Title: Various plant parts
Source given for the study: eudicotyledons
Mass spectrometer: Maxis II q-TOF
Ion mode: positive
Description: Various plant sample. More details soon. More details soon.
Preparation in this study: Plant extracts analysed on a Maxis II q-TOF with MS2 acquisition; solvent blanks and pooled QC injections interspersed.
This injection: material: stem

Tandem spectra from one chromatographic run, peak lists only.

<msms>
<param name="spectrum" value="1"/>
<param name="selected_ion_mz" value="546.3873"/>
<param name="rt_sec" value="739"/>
<MZ>139.075 167.069 185.080 186.083 207.064 225.075 226.077 245.101 281.137 282.141 299.146 355.208 357.223 467.334</MZ>
<rel>10 11 100 12 9 57 8 35 31 9 9 24 16 8</rel>
</msms>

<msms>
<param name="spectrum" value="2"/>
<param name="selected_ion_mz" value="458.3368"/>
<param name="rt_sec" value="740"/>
<MZ>141.054 157.049 159.064 181.049 182.054 199.059 255.122 256.124 269.173 271.188 311.183 312.188 367.246 441.321</MZ>
<rel>16 23 13 77 8 25 100 16 15 22 60 11 6 10</rel>
</msms>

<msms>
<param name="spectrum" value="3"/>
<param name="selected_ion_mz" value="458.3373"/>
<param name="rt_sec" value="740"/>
<MZ>141.054 157.048 159.065 181.049 182.052 199.059 255.122 256.124 269.172 271.189 311.184 312.188 367.248 441.318</MZ>
<rel>15 18 13 71 8 25 100 14 15 20 62 12 11 14</rel>
</msms>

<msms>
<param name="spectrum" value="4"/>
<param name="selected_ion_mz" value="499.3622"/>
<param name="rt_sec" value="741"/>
<MZ>114.132 137.056 191.186 196.061 223.093 239.092 241.108 242.111 423.351 463.345 481.363 483.366 497.338 497.373</MZ>
<rel>20 18 16 36 19 61 100 43 30 21 17 30 20 47</rel>
</msms>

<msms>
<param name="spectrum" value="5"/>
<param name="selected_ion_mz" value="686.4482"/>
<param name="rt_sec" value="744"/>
<MZ>107.051 149.059 219.173 279.122 280.123 335.182 445.185 446.187 447.189 501.248 501.316 502.248 557.308 558.316</MZ>
<rel>2 5 7 35 6 8 100 27 5 45 3 16 18 7</rel>
</msms>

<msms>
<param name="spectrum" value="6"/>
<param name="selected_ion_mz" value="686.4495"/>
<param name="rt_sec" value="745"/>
<MZ>149.060 205.120 219.172 279.121 280.124 335.185 336.189 445.185 446.188 447.191 501.247 502.250 557.311 558.317</MZ>
<rel>6 3 8 34 6 7 3 100 29 4 52 17 27 10</rel>
</msms>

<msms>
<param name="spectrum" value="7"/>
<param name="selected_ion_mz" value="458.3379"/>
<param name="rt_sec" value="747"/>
<MZ>181.048 182.052 191.179 199.059 203.175 247.204 255.121 256.124 311.182 367.246 425.375 426.379 441.317 443.382</MZ>
<rel>52 4 8 28 5 4 100 14 9 16 25 5 8 6</rel>
</msms>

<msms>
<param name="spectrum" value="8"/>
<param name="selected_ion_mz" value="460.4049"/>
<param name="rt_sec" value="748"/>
<MZ>109.100 181.048 191.178 199.056 203.177 217.193 229.192 247.203 255.120 256.125 407.363 425.375 426.378 443.385</MZ>
<rel>17 34 34 16 18 11 10 15 57 11 15 100 33 28</rel>
</msms>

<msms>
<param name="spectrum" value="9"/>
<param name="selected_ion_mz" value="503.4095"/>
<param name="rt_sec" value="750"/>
<MZ>127.112 191.178 192.184 203.179 217.192 221.189 241.107 242.110 247.203 280.164 407.365 425.376 426.378 443.386</MZ>
<rel>6 22 5 7 6 8 12 10 9 5 6 100 33 12</rel>
</msms>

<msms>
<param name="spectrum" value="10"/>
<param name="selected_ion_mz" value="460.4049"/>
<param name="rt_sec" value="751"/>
<MZ>109.101 127.111 191.178 203.177 205.193 217.194 229.194 247.205 259.205 407.366 425.377 426.379 443.386 444.389</MZ>
<rel>8 8 29 13 7 10 11 18 9 11 100 34 29 9</rel>
</msms>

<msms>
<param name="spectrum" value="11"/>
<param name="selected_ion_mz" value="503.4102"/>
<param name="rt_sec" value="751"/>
<MZ>127.111 191.177 203.177 217.192 221.188 241.105 242.109 247.207 407.365 425.376 426.376 443.390 444.382 503.416</MZ>
<rel>6 19 7 6 3 11 5 5 9 100 34 9 4 4</rel>
</msms>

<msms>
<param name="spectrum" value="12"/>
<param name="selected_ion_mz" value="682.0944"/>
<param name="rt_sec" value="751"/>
<MZ>109.101 127.111 191.179 203.178 217.192 247.205 259.204 407.366 425.377 426.380 427.383 443.387 444.389 460.413</MZ>
<rel>6 6 25 10 7 12 6 6 100 35 6 33 12 16</rel>
</msms>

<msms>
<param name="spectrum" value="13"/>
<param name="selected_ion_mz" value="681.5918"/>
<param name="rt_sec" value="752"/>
<MZ>127.112 191.179 203.179 217.193 229.195 247.204 407.363 425.377 426.380 427.383 443.388 444.391 460.414 461.415</MZ>
<rel>5 25 8 7 6 13 7 100 36 6 32 11 15 5</rel>
</msms>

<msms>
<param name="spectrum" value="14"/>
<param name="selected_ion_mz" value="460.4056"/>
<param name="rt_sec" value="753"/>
<MZ>109.101 127.111 191.179 203.179 205.194 217.194 229.195 247.204 259.205 407.366 425.377 426.379 443.387 444.392</MZ>
<rel>7 7 29 12 9 7 12 20 10 9 100 33 24 8</rel>
</msms>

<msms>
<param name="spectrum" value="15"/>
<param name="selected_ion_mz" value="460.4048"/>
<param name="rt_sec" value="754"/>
<MZ>109.101 127.111 191.179 203.178 205.194 217.196 229.195 247.204 259.205 407.365 425.377 426.379 443.387 444.392</MZ>
<rel>9 9 31 14 9 9 8 18 10 8 100 34 23 8</rel>
</msms>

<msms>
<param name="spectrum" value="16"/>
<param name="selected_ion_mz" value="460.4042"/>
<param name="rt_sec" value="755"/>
<MZ>109.103 191.179 203.178 205.198 217.195 229.194 241.194 247.204 259.206 423.355 425.378 426.377 441.373 443.384</MZ>
<rel>8 40 11 7 15 12 7 23 8 17 100 31 8 23</rel>
</msms>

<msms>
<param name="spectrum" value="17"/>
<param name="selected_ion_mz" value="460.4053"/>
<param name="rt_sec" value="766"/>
<MZ>109.101 123.117 127.112 149.131 163.147 189.162 191.179 203.178 217.195 221.188 407.367 425.376 426.379 443.386</MZ>
<rel>15 11 13 11 13 12 68 31 19 10 13 100 35 24</rel>
</msms>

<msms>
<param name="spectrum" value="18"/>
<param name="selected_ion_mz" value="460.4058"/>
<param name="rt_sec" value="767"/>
<MZ>109.101 127.111 149.132 163.147 189.163 191.179 203.179 217.194 221.189 235.204 407.367 425.377 426.379 443.389</MZ>
<rel>17 11 10 12 10 70 26 19 12 11 14 100 37 22</rel>
</msms>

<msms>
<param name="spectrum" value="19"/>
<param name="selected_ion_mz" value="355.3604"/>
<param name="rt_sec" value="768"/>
<MZ>83.086 95.086 97.102 111.117 114.091 128.107 135.117 142.122 149.132 303.303 321.314 322.317 338.341 339.344</MZ>
<rel>4 3 6 4 4 3 4 3 3 10 22 6 100 26</rel>
</msms>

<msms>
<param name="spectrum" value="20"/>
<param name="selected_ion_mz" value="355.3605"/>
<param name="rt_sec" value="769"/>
<MZ>83.087 95.086 97.102 109.101 111.116 114.091 128.107 135.117 149.132 303.303 321.314 322.317 338.342 339.344</MZ>
<rel>4 3 5 3 4 3 3 3 3 9 20 5 100 24</rel>
</msms>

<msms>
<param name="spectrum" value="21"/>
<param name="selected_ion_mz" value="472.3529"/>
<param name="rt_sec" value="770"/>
<MZ>113.133 153.054 154.058 171.065 172.068 283.189 284.192 285.194 325.200 343.210 395.314 396.317 455.336 456.339</MZ>
<rel>1 89 9 75 7 100 21 2 5 3 5 1 15 3</rel>
</msms>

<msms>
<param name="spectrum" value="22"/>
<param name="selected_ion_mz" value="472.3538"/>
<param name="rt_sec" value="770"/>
<MZ>153.055 154.058 171.065 172.068 283.190 284.193 285.194 325.199 343.211 395.312 396.318 455.336 456.338</MZ>
<rel>89 9 72 7 100 20 2 5 4 5 1 13 3</rel>
</msms>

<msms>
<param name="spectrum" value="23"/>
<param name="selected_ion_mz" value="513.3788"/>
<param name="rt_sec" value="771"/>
<MZ>107.967 174.022 178.093 235.098 236.105 253.104 254.110 259.226 283.193 285.282 327.059 365.238 384.229 495.362</MZ>
<rel>7 7 6 17 5 100 24 3 13 3 4 6 3 14</rel>
</msms>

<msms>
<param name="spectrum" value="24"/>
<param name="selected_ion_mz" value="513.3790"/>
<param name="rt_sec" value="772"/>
<MZ>175.044 176.100 189.084 235.100 253.106 254.110 255.128 284.187 309.164 360.324 365.232 368.241 495.358 496.376</MZ>
<rel>5 4 4 11 100 13 5 5 4 5 15 4 7 5</rel>
</msms>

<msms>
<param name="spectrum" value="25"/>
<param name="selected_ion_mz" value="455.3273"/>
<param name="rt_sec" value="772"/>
<MZ>81.071 113.129 137.131 153.055 154.059 171.064 172.069 255.118 283.190 284.192 285.195 338.341 441.366</MZ>
<rel>2 1 1 100 11 64 8 1 60 12 2 1 1</rel>
</msms>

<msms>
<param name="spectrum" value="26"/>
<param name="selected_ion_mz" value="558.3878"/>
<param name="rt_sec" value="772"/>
<MZ>151.074 179.070 197.080 198.084 215.090 236.128 237.132 239.091 254.139 257.101 258.105 309.204 369.226 481.351</MZ>
<rel>5 18 100 12 10 11 7 5 4 34 4 3 12 3</rel>
</msms>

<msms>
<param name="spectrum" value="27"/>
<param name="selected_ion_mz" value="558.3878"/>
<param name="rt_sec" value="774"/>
<MZ>151.075 179.070 197.080 198.084 215.090 236.128 237.132 239.090 254.138 255.140 257.100 309.205 369.225 481.356</MZ>
<rel>7 16 100 13 8 17 11 8 6 4 31 4 13 4</rel>
</msms>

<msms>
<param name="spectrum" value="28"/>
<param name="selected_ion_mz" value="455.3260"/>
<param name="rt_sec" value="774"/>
<MZ>88.077 109.103 149.130 153.055 154.057 171.064 172.063 173.084 177.161 191.172 203.178 283.189 284.193 413.310</MZ>
<rel>2 2 2 100 9 59 3 2 1 3 3 41 10 2</rel>
</msms>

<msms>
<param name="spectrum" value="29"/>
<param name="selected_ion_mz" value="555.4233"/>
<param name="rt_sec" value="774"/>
<MZ>179.071 181.123 197.080 208.133 236.127 237.130 238.132 239.090 254.136 255.140 257.099 366.263 367.262 369.229</MZ>
<rel>4 7 30 3 100 15 2 3 42 9 12 35 7 4</rel>
</msms>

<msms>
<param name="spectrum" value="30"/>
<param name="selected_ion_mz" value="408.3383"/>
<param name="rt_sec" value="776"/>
<MZ>71.089 107.049 113.132 149.060 150.063 167.070 168.073 185.078 223.133 224.134 279.193 335.257 336.259 391.317</MZ>
<rel>1 13 4 35 3 100 10 2 11 1 5 23 4 2</rel>
</msms>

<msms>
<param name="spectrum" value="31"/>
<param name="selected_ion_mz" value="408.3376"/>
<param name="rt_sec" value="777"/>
<MZ>71.087 107.049 113.132 149.059 150.062 167.070 168.074 185.080 223.132 224.137 279.194 335.256 336.260 391.318</MZ>
<rel>1 18 4 34 4 100 11 3 11 2 5 22 6 2</rel>
</msms>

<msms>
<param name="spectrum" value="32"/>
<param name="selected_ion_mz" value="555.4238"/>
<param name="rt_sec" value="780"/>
<MZ>181.121 197.081 204.136 234.113 236.127 237.131 239.088 252.121 254.138 255.142 276.122 350.194 366.264 367.264</MZ>
<rel>6 19 9 9 100 15 6 22 51 7 25 19 36 7</rel>
</msms>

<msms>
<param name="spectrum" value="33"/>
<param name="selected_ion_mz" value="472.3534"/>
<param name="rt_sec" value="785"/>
<MZ>125.060 153.054 154.058 171.065 172.068 173.079 181.048 189.076 213.076 283.189 284.192 285.204 395.316 396.319</MZ>
<rel>2 21 2 100 11 3 2 4 4 18 4 3 8 2</rel>
</msms>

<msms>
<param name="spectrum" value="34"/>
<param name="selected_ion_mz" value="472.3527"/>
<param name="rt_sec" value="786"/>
<MZ>125.059 135.045 153.054 154.058 171.065 172.068 173.074 189.075 283.190 284.194 285.203 395.315 396.318 455.334</MZ>
<rel>3 2 23 2 100 9 2 4 19 4 2 9 3 1</rel>
</msms>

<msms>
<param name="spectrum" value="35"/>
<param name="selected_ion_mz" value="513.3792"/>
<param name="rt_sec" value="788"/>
<MZ>70.019 97.105 111.120 157.032 163.111 171.065 300.207 303.231 309.159 314.992 368.251 451.370 511.391 513.387</MZ>
<rel>7 8 8 9 7 31 7 7 8 7 10 10 18 100</rel>
</msms>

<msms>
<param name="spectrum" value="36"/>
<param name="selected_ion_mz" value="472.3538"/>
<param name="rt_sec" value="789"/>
<MZ>125.059 135.044 153.055 154.057 171.066 172.069 173.070 189.076 283.190 284.193 395.316 396.318 455.336</MZ>
<rel>2 1 21 2 100 9 1 3 16 3 7 2 1</rel>
</msms>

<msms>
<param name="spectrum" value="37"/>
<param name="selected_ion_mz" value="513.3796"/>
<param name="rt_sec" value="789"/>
<MZ>80.952 88.078 153.059 156.109 171.066 199.069 213.067 387.272 395.326 451.379 452.393 511.398 511.553 513.384</MZ>
<rel>15 46 35 11 68 12 11 14 13 63 22 32 17 100</rel>
</msms>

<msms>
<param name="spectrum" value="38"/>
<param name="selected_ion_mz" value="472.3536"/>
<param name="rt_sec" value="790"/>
<MZ>125.060 135.044 153.055 154.058 171.066 172.069 173.071 189.076 283.190 284.193 395.316 396.318 455.337 472.358</MZ>
<rel>2 2 22 2 100 9 1 3 20 4 9 2 1 2</rel>
</msms>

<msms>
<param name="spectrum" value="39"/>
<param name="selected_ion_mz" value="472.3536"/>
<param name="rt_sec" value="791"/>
<MZ>125.060 135.043 153.055 154.057 171.065 172.069 189.075 213.075 283.190 284.193 395.315 396.318 455.336 472.359</MZ>
<rel>2 2 24 2 100 10 4 2 22 4 11 3 2 2</rel>
</msms>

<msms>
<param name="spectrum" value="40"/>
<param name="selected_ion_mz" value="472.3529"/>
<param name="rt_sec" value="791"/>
<MZ>125.059 135.044 153.054 154.057 171.065 172.068 189.076 213.075 283.190 284.193 395.315 396.319 455.337 472.351</MZ>
<rel>2 2 23 2 100 10 3 3 23 5 13 3 2 3</rel>
</msms>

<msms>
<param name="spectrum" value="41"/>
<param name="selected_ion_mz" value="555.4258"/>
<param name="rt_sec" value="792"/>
<MZ>190.122 197.083 234.113 236.128 237.130 252.124 254.138 255.142 272.146 276.124 364.247 366.263 367.267 478.386</MZ>
<rel>2 2 6 21 3 6 100 17 3 3 3 10 2 2</rel>
</msms>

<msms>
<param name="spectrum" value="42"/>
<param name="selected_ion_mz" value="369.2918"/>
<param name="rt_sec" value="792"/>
<MZ>71.089 81.036 99.044 100.049 101.060 111.045 113.128 127.039 128.041 129.054 145.048 147.071 182.119 257.176</MZ>
<rel>3 3 31 5 5 2 2 100 3 11 31 3 2 3</rel>
</msms>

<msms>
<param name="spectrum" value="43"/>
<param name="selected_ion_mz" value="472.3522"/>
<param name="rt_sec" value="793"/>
<MZ>125.059 153.055 154.058 171.065 172.068 181.049 189.077 213.074 283.190 284.194 395.315 396.316 413.265 414.270</MZ>
<rel>2 22 2 100 9 2 3 4 23 4 7 2 26 7</rel>
</msms>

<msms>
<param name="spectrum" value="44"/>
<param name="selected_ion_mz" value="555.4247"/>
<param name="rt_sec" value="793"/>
<MZ>163.112 190.123 208.132 218.117 234.112 236.128 237.130 252.123 254.139 255.142 256.144 272.148 366.262 478.390</MZ>
<rel>2 3 4 2 3 19 2 4 100 15 2 3 7 2</rel>
</msms>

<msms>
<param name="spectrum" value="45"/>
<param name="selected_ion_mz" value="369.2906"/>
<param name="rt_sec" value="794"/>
<MZ>99.044 100.044 100.056 101.060 111.044 113.133 127.039 128.042 129.054 145.049 147.063 241.176 257.175 268.260</MZ>
<rel>24 1 2 7 4 2 100 6 27 38 7 3 5 3</rel>
</msms>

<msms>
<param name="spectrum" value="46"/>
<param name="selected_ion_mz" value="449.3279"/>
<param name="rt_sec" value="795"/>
<MZ>88.076 123.123 145.104 155.070 173.135 180.106 239.177 391.283 392.314 413.256 431.366 434.458 435.175 449.331</MZ>
<rel>13 13 15 13 12 12 13 100 25 30 13 13 15 17</rel>
</msms>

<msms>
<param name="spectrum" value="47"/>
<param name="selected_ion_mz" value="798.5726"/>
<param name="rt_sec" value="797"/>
<MZ>71.087 113.133 114.136 149.024 150.027 167.034 168.037 261.148 262.151 279.159 280.162 391.285 392.288 393.290</MZ>
<rel>2 21 2 100 7 35 3 11 2 25 4 95 20 2</rel>
</msms>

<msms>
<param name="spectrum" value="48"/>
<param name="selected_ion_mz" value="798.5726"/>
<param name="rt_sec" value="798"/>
<MZ>71.087 113.133 114.136 149.024 150.027 167.034 168.037 261.148 262.151 279.159 280.162 391.286 392.288 393.290</MZ>
<rel>2 21 2 98 7 34 3 11 2 26 5 100 24 3</rel>
</msms>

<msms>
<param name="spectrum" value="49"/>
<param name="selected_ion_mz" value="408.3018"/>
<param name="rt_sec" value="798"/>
<MZ>71.091 113.132 149.023 149.061 150.026 167.033 168.035 261.144 279.159 280.153 391.283 392.282</MZ>
<rel>3 7 100 2 10 46 5 1 7 2 6 2</rel>
</msms>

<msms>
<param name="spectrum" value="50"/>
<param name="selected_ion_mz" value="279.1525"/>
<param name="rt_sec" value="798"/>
<MZ>91.053 105.068 117.070 121.024 149.023 150.027 167.031 191.087 233.129 234.133</MZ>
<rel>2 3 2 2 100 8 11 2 6 2</rel>
</msms>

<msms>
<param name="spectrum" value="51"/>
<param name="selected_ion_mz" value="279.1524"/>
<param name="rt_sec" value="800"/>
<MZ>71.089 85.903 91.051 105.068 117.067 149.022 150.027 155.084 167.033 179.091 204.094 205.106 233.131 234.146</MZ>
<rel>2 1 3 5 4 100 10 1 8 1 1 2 9 2</rel>
</msms>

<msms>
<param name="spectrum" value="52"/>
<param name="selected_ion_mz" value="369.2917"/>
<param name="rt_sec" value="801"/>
<MZ>71.087 99.045 100.046 113.132 127.039 128.042 145.050 146.052 239.164 257.173</MZ>
<rel>2 18 1 2 100 8 28 2 1 5</rel>
</msms>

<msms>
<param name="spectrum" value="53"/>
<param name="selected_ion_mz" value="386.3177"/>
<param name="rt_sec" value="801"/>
<MZ>71.087 99.045 113.132 127.039 128.042 145.050 146.053 239.163 257.174 258.177 369.299 370.300</MZ>
<rel>2 11 5 100 8 42 3 3 15 2 8 2</rel>
</msms>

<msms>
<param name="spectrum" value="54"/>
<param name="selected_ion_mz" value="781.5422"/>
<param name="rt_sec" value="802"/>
<MZ>391.281 392.285 393.284 413.266 414.269 415.271</MZ>
<rel>92 24 3 100 25 3</rel>
</msms>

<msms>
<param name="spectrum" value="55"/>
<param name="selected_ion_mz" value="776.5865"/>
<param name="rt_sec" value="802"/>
<MZ>113.132 127.039 145.050 149.023 167.034 239.163 257.175 261.150 279.158 369.299 370.299 391.283 392.288 407.252</MZ>
<rel>28 57 34 84 33 13 34 11 25 100 24 89 22 13</rel>
</msms>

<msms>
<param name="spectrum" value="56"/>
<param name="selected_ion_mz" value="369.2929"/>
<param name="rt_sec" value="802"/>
<MZ>71.087 99.045 100.047 113.132 127.040 128.042 145.050 146.053 239.162 257.174</MZ>
<rel>2 17 1 2 100 8 24 2 1 5</rel>
</msms>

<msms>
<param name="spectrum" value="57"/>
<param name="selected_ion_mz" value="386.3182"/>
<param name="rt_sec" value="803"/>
<MZ>71.087 99.045 113.133 127.040 128.042 145.050 146.053 239.163 257.174 258.177 369.299 370.301</MZ>
<rel>2 10 4 100 7 36 3 3 14 2 6 2</rel>
</msms>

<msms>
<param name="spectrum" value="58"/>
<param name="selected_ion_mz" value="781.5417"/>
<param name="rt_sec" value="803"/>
<MZ>391.282 392.285 393.289 413.266 414.269 415.273</MZ>
<rel>92 21 3 100 23 2</rel>
</msms>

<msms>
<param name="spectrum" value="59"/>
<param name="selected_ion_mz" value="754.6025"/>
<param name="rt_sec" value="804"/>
<MZ>99.044 113.132 127.039 128.042 145.050 146.052 239.164 257.174 258.178 369.300 370.304 371.304 386.328 391.278</MZ>
<rel>5 8 65 4 42 2 14 37 6 100 23 3 3 5</rel>
</msms>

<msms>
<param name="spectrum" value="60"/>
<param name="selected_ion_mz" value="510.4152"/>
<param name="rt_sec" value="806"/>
<MZ>210.124 228.116 228.129 228.134 299.293 391.284 431.254 449.240 449.249 508.479 508.545 510.421</MZ>
<rel>2 2 3 2 1 3 1 1 2 2 100 3</rel>
</msms>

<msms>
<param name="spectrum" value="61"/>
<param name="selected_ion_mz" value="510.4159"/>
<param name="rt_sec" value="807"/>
<MZ>178.095 210.106 299.197 426.337 466.363 469.384 492.429 508.544</MZ>
<rel>1 1 2 1 2 1 1 100</rel>
</msms>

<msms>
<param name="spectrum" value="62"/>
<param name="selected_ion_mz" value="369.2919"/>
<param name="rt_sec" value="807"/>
<MZ>71.089 99.045 100.046 113.133 127.039 128.043 129.051 145.049 146.049 257.177</MZ>
<rel>2 16 1 2 100 6 1 29 1 5</rel>
</msms>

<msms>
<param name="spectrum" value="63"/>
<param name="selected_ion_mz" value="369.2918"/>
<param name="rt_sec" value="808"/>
<MZ>71.086 99.044 113.133 127.039 128.044 129.049 145.048 146.054 147.060 257.172</MZ>
<rel>1 17 2 100 10 3 29 2 1 6</rel>
</msms>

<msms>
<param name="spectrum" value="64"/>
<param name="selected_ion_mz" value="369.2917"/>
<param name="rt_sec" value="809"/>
<MZ>71.087 81.033 99.045 101.051 113.133 127.038 128.043 129.056 145.048 200.131 257.173 268.260 313.173</MZ>
<rel>4 1 19 1 3 100 8 2 26 1 5 3 1</rel>
</msms>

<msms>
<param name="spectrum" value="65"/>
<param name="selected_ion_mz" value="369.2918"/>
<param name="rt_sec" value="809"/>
<MZ>71.087 99.044 101.061 113.133 127.039 128.043 129.054 135.120 145.049 146.053 257.173 258.176 268.259</MZ>
<rel>3 15 2 4 100 5 2 1 27 1 5 1 1</rel>
</msms>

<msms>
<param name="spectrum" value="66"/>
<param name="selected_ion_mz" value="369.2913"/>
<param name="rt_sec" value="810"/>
<MZ>71.088 99.016 99.045 100.051 113.132 127.039 128.041 129.055 145.048 257.172 258.181 268.260</MZ>
<rel>4 1 19 2 2 100 8 2 25 4 1 2</rel>
</msms>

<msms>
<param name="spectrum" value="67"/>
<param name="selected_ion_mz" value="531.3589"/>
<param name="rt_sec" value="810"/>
<MZ>88.076 151.022 163.110 210.189 297.178 297.233 313.187 315.190 361.192 417.259 453.370 473.311 474.322 531.364</MZ>
<rel>15 3 4 2 7 2 3 3 3 4 3 30 7 100</rel>
</msms>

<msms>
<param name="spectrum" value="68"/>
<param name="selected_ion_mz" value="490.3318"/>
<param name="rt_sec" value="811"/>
<MZ>361.188 417.252 418.258 429.273 453.360 473.316 473.391 474.316 474.385 475.320 475.397</MZ>
<rel>3 11 6 2 2 100 4 31 1 6 2</rel>
</msms>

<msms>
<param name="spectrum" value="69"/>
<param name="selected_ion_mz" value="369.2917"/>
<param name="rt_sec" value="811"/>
<MZ>71.088 81.036 99.044 101.056 113.132 127.039 128.042 129.054 145.048 146.049 257.170</MZ>
<rel>2 1 16 1 3 100 5 3 20 2 5</rel>
</msms>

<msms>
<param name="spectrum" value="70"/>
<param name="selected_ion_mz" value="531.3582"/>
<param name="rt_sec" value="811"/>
<MZ>88.076 143.088 163.143 211.116 225.126 269.180 297.186 313.180 313.238 315.188 390.343 417.256 454.375 473.315</MZ>
<rel>75 14 14 12 21 14 32 31 12 13 11 17 23 100</rel>
</msms>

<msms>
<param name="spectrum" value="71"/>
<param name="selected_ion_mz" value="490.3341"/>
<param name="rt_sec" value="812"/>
<MZ>361.193 417.252 417.328 417.334 418.259 429.275 453.365 473.316 474.318 475.319 475.395</MZ>
<rel>2 14 2 1 4 2 2 100 39 7 2</rel>
</msms>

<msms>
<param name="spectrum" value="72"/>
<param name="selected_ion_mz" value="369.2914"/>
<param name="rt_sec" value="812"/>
<MZ>96.093 99.044 101.059 109.100 113.130 117.101 127.038 128.042 129.057 145.048 182.120 239.171 257.179 268.258</MZ>
<rel>1 18 3 3 3 1 100 12 3 20 2 2 6 4</rel>
</msms>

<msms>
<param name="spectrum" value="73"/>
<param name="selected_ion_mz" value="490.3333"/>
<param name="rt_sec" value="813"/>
<MZ>175.141 361.193 399.330 417.253 417.336 418.256 429.278 435.357 453.360 473.314 474.319 475.327 475.402</MZ>
<rel>1 2 1 13 2 3 2 2 2 100 32 5 4</rel>
</msms>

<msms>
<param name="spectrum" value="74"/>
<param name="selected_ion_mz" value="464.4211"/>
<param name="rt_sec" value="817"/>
<MZ>85.104 89.060 133.086 134.089 151.094 169.199 177.110 195.121 341.336 447.402 448.406 448.492 449.404 464.427</MZ>
<rel>3 12 13 1 2 1 7 26 2 100 25 1 7 7</rel>
</msms>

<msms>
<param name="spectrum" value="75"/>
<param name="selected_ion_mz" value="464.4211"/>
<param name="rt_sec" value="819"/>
<MZ>85.104 89.060 99.115 107.068 113.132 127.148 133.085 177.111 195.122 196.133 341.340 447.403 448.406 449.410</MZ>
<rel>2 14 2 2 1 2 15 6 27 2 3 100 28 5</rel>
</msms>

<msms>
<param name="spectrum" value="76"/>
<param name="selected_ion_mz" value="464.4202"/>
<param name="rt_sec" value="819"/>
<MZ>85.102 89.060 97.101 107.070 133.086 134.090 151.094 177.111 195.121 196.127 341.340 447.403 448.405 449.412</MZ>
<rel>2 14 1 2 12 1 3 7 29 2 3 100 29 5</rel>
</msms>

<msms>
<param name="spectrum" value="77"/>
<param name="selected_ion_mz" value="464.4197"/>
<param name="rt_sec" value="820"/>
<MZ>71.086 85.103 89.061 113.134 133.085 177.110 183.210 195.121 196.122 447.403 447.471 448.405 448.457 449.412</MZ>
<rel>3 3 15 2 16 7 2 32 3 100 4 31 4 6</rel>
</msms>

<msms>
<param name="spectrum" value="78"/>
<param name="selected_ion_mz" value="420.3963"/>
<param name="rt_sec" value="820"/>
<MZ>71.086 85.103 89.060 97.102 99.118 107.069 133.086 151.096 152.100 341.337 360.321 403.377 404.378 405.380</MZ>
<rel>2 4 25 3 2 3 22 79 6 4 5 100 28 4</rel>
</msms>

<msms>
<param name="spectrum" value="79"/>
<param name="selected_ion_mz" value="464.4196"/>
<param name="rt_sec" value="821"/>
<MZ>71.088 89.061 133.086 141.171 151.098 177.110 195.122 196.127 208.097 226.106 341.341 447.403 448.405 449.410</MZ>
<rel>3 18 11 2 3 9 37 3 2 2 4 100 30 5</rel>
</msms>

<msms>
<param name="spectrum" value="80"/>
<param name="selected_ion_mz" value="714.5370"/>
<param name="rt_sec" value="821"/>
<MZ>245.226 262.252 263.253 272.257 280.263 504.476 516.476 517.481 518.488 534.487 535.491 536.492 696.540 697.544</MZ>
<rel>6 62 11 8 7 9 44 14 9 100 37 6 76 34</rel>
</msms>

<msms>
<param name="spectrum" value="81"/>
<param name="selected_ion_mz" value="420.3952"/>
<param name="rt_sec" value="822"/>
<MZ>71.085 85.101 89.060 97.102 99.116 107.068 113.133 133.086 151.096 152.102 341.338 403.377 404.379 405.377</MZ>
<rel>3 3 35 2 2 3 2 22 100 6 3 84 22 5</rel>
</msms>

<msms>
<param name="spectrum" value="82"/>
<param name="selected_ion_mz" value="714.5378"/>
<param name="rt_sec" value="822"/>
<MZ>245.225 262.252 263.255 272.256 280.264 504.480 516.476 517.478 518.491 534.487 535.491 696.540 697.544 698.540</MZ>
<rel>6 64 14 7 6 9 53 19 9 100 35 81 36 7</rel>
</msms>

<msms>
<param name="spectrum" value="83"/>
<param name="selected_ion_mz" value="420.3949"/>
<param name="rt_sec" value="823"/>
<MZ>85.101 89.060 90.063 99.117 107.069 133.086 151.096 152.099 253.292 341.344 360.323 403.377 404.382 405.383</MZ>
<rel>3 33 3 3 4 27 100 6 3 3 3 94 27 4</rel>
</msms>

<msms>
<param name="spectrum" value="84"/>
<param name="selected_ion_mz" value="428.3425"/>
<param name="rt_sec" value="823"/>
<MZ>123.116 137.131 149.131 151.075 152.080 163.147 165.091 191.106 191.177 205.122 205.194 219.137 247.240 411.322</MZ>
<rel>7 11 13 100 11 17 6 46 15 20 10 13 10 25</rel>
</msms>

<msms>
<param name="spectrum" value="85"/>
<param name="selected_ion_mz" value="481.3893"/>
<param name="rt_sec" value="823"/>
<MZ>113.131 176.106 194.117 212.127 222.112 223.114 240.122 241.125 334.236 335.240 352.244 353.250 464.372 465.375</MZ>
<rel>5 3 8 3 100 14 64 9 18 3 14 4 13 5</rel>
</msms>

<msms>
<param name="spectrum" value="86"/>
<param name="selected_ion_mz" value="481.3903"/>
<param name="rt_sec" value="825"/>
<MZ>113.133 176.107 194.117 212.127 222.113 223.115 240.123 241.126 334.237 335.240 352.248 353.250 464.373 465.375</MZ>
<rel>5 4 7 4 100 16 60 8 23 5 17 4 20 6</rel>
</msms>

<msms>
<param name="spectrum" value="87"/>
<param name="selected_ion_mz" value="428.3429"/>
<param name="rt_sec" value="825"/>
<MZ>109.101 137.131 149.131 151.075 152.079 163.146 191.106 191.178 205.122 205.193 219.136 247.241 411.325 412.327</MZ>
<rel>8 11 11 100 10 13 38 14 18 7 13 7 20 8</rel>
</msms>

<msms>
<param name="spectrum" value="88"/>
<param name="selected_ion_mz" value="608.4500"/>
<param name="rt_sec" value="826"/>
<MZ>235.131 248.131 258.152 266.145 276.160 277.166 295.167 322.161 336.179 378.256 434.295 435.290 606.437 608.450</MZ>
<rel>10 13 13 28 51 18 10 30 25 13 44 13 100 43</rel>
</msms>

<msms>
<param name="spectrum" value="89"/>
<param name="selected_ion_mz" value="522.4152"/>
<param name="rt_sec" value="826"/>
<MZ>113.134 194.116 222.111 223.128 240.121 283.188 334.234 335.246 352.243 353.247 464.363 464.390 465.388 503.308</MZ>
<rel>7 8 100 8 70 7 9 11 14 7 13 13 7 8</rel>
</msms>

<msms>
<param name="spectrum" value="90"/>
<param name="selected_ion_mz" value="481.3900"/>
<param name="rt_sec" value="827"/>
<MZ>113.132 176.106 194.116 212.126 222.112 223.115 240.122 241.125 334.236 335.240 352.246 353.250 464.372 465.373</MZ>
<rel>5 5 8 3 100 15 61 8 20 5 16 3 17 5</rel>
</msms>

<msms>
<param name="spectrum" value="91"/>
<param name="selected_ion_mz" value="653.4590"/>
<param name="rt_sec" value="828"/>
<MZ>246.149 274.142 292.153 293.156 310.164 311.166 334.163 352.175 353.176 404.279 422.291 464.300 465.304 576.426</MZ>
<rel>7 10 100 18 43 8 4 42 6 4 5 13 4 3</rel>
</msms>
